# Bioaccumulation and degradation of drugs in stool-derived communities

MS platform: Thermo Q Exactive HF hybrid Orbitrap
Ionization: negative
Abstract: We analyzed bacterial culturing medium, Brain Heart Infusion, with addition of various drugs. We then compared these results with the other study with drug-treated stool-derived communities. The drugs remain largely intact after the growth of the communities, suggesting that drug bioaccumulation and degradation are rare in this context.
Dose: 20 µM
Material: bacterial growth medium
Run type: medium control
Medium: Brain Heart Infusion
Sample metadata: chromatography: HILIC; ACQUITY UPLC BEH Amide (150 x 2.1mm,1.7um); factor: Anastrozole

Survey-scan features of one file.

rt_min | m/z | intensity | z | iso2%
2.21 | 124.040 | 2.8e5 | - | -
2.21 | 359.146 | 2.6e5 | - | -
2.21 | 348.193 | 2.5e5 | - | -
2.21 | 215.140 | 2.5e5 | - | -
2.21 | 322.111 | 2.5e5 | - | -
2.21 | 212.033 | 2.5e5 | - | -
2.21 | 289.141 | 2.5e5 | - | -
2.21 | 269.037 | 2.5e5 | - | -
2.21 | 302.066 | 2.4e5 | - | -
2.21 | 368.048 | 2.4e5 | - | -
2.21 | 256.059 | 2.4e5 | - | -
2.21 | 154.868 | 2.3e5 | - | -
2.21 | 384.169 | 2.2e5 | - | -
2.21 | 185.031 | 2.2e5 | - | -
2.21 | 172.957 | 2.2e5 | - | -
2.21 | 383.194 | 2.1e5 | - | -
2.21 | 83.530 | 2.0e5 | - | -
2.21 | 164.799 | 1.8e5 | - | -
2.21 | 83.529 | 1.8e5 | - | -
2.21 | 551.284 | 1.7e5 | - | -
2.21 | 74.535 | 1.6e5 | - | -
2.21 | 74.536 | 1.6e5 | - | -
2.21 | 172.097 | 1.5e5 | - | -
2.21 | 267.121 | 1.4e5 | - | -
2.21 | 198.077 | 1.3e5 | - | -
2.22 | 208.934 | 1.5e6 | - | -
2.22 | 336.170 | 1.5e6 | - | -
2.22 | 96.969 | 1.5e6 | - | -
2.22 | 564.260 | 1.4e6 | 1 | 33
2.22 | 82.971 | 8.5e5 | - | -
2.22 | 687.421 | 7.9e5 | 1 | -
2.22 | 407.113 | 5.2e5 | - | -
2.22 | 183.015 | 4.4e5 | - | -
2.22 | 482.298 | 4.1e5 | - | -
2.22 | 159.845 | 3.9e5 | - | -
2.22 | 255.035 | 3.1e5 | - | -
2.22 | 353.112 | 2.7e5 | - | -
2.22 | 256.130 | 2.4e5 | - | -
2.22 | 254.151 | 2.2e5 | - | -
2.22 | 320.135 | 2.1e5 | - | -
2.22 | 157.862 | 2.0e5 | - | -
2.22 | 175.024 | 1.7e5 | - | -
2.22 | 66.283 | 1.7e5 | - | -
2.22 | 137.071 | 1.6e5 | - | -
2.22 | 504.223 | 1.5e5 | - | -
2.22 | 417.217 | 8.3e5 | - | -
2.22 | 338.167 | 5.9e5 | - | -
2.22 | 174.946 | 4.1e5 | - | -
2.22 | 557.331 | 3.9e5 | - | -
2.22 | 274.141 | 3.7e5 | - | -
2.22 | 264.099 | 3.2e5 | - | -
2.22 | 651.326 | 3.2e5 | - | -
2.22 | 135.894 | 3.1e5 | - | -
2.22 | 219.008 | 3.0e5 | - | -
2.22 | 455.192 | 1.9e5 | - | -
2.22 | 374.141 | 1.8e5 | - | -
2.22 | 144.969 | 1.8e5 | - | -
2.22 | 137.891 | 1.5e5 | - | -
2.22 | 125.946 | 1.3e5 | - | -
2.23 | 315.057 | 1.1e6 | - | -
2.23 | 290.139 | 6.4e5 | - | -
2.23 | 453.195 | 5.8e5 | - | -
2.23 | 70.945 | 5.4e5 | - | -
2.23 | 326.115 | 5.0e5 | - | -
2.23 | 72.942 | 4.1e5 | - | -
2.23 | 140.975 | 4.0e5 | - | -
2.23 | 372.144 | 3.9e5 | - | -
2.23 | 261.055 | 3.3e5 | - | -
2.23 | 328.113 | 3.0e5 | - | -
2.23 | 195.976 | 2.9e5 | - | -
2.23 | 267.137 | 2.2e5 | - | -
2.23 | 363.112 | 2.1e5 | - | -
2.24 | 82.971 | 1.3e6 | - | -
2.24 | 136.891 | 6.9e5 | - | -
2.24 | 327.135 | 4.3e5 | - | -
2.24 | 142.972 | 4.2e5 | - | -
2.24 | 87.972 | 2.8e5 | - | -
2.24 | 292.136 | 2.4e5 | - | -
2.24 | 193.979 | 2.2e5 | - | -
2.24 | 89.969 | 2.1e5 | - | -
2.24 | 139.998 | 1.6e5 | - | -
2.24 | 468.247 | 1.5e5 | - | -
2.24 | 332.126 | 6.0e5 | - | -
2.24 | 158.045 | 5.6e5 | - | -
2.24 | 279.099 | 3.5e5 | - | -
2.24 | 370.099 | 1.8e5 | - | -
2.25 | 108.901 | 1.3e6 | - | -
2.25 | 329.127 | 1.1e6 | 1 | 33
2.25 | 200.067 | 1.0e6 | - | -
2.25 | 368.102 | 6.5e5 | - | -
2.25 | 215.082 | 5.6e5 | - | -
2.25 | 159.029 | 2.5e5 | - | -
2.25 | 162.830 | 2.5e5 | - | -
2.25 | 236.929 | 2.3e5 | - | -
2.25 | 156.847 | 1.9e5 | - | -
2.25 | 265.083 | 1.9e5 | - | -
2.25 | 226.048 | 1.6e5 | - | -
2.25 | 193.090 | 1.4e5 | - | -
2.26 | 328.094 | 9.7e5 | - | -
2.26 | 221.024 | 8.5e5 | - | -
